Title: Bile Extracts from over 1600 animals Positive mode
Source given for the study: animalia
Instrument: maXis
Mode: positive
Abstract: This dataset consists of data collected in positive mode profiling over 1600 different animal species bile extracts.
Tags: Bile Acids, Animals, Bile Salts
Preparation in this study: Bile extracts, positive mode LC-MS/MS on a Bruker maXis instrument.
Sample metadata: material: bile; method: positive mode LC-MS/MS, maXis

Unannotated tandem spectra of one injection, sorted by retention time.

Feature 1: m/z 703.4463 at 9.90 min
158.9660 36
225.1110 12
226.9500 100
307.2503 8
325.2110 9
333.0906 8
362.9159 10
417.2491 14
418.2588 7
439.1949 7
495.2655 11
495.3119 9
551.3263 13
637.3541 9
637.4734 22
638.4973 11
700.5388 9
701.4995 8

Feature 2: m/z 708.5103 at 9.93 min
439.2026 17
440.1995 11
495.1769 8
495.2631 100
496.2664 26
551.1995 8
551.3288 80
552.3369 32
588.5280 10
588.5587 14
589.5418 9
607.3867 53
608.2975 9
608.3766 26
637.4835 18
641.4554 8
663.4322 30
664.4391 13
664.4763 14
705.4591 14
705.5681 78
706.5637 46

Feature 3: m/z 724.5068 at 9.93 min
588.5311 15
589.5323 6
685.4335 100
686.4379 34
687.4417 4

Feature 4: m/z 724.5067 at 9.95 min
588.5284 16
589.5330 8
685.4337 100
686.4369 34
687.4440 5

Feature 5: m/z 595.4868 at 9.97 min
102.0949 2
158.9608 8
169.9718 2
200.9373 4
213.0055 2
226.9546 4
253.1191 2
253.1788 2
264.2717 5
282.2842 3
311.1744 2
311.2188 15
312.2235 4
313.2143 2
315.2152 2
343.2266 2
394.8710 2
592.5014 10
593.2809 2
593.4369 2
593.5040 8
595.4910 100

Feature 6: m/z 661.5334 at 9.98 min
158.9623 4
239.0799 3
319.1824 5
325.2076 4
337.1083 5
439.1786 4
439.2071 4
495.2086 5
495.2644 14
496.2504 8
551.2577 3
551.3271 8
589.5259 3
590.4062 4
590.5359 10
591.4893 3
591.5391 4
607.3792 3
658.5138 3
659.5261 5
659.5511 8
661.5335 100

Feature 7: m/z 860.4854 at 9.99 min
158.9655 48
198.1217 7
199.1259 4
200.9509 7
218.9168 3
226.8862 3
226.9501 100
227.9576 8
228.9392 4
244.9779 3
294.9364 6
362.9442 3
380.9473 3
588.4739 4
588.5367 16
589.5113 4
589.5430 5
857.5741 8
857.6694 31
858.5513 4
858.6588 19
858.7700 3

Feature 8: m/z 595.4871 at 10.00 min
158.9447 4
158.9678 3
186.9740 2
200.9500 3
226.9522 15
252.8624 2
264.2673 6
283.1811 3
292.2942 3
311.2136 23
311.2690 3
312.2430 2
322.9718 3
592.4935 8
593.4182 3
593.5099 14
595.4824 100

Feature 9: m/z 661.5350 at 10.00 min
109.1030 5
200.9518 5
226.9516 4
317.1753 4
319.1665 8
320.1802 9
337.0976 11
367.9373 5
375.2491 4
383.2536 5
439.1771 6
495.2440 9
495.2838 6
496.2721 5
551.3287 6
589.5329 6
590.4091 4
590.5069 7
590.5391 8
607.3817 5
659.5240 11
661.5333 100

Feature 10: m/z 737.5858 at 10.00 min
135.0004 3
144.0804 3
158.9500 4
183.0654 4
200.9542 6
226.9521 19
233.0793 4
271.2420 4
301.1937 4
325.2274 4
327.2244 10
362.9119 3
383.1980 4
453.2043 6
588.5349 5
602.3902 4
674.5208 3
734.4233 3
734.6185 4
735.5056 4
735.5960 4
737.5840 100

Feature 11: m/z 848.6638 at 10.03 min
148.9449 3
158.9442 3
158.9651 3
200.9517 5
216.9233 17
218.9178 7
226.9525 4
243.9544 2
248.2167 2
327.2068 3
370.9263 2
430.9125 2
458.8984 3
588.5297 3
589.5356 3
666.6269 3
668.5632 2
784.5562 2
802.1776 2
848.6564 100

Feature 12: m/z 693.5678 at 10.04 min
158.9552 6
216.9217 18
218.9179 10
226.9492 39
234.9251 3
252.2707 3
253.1390 4
264.2355 3
285.0025 3
309.2699 3
339.1847 3
351.2223 3
352.9008 5
362.9455 4
634.5012 3
691.5423 5
693.5635 100
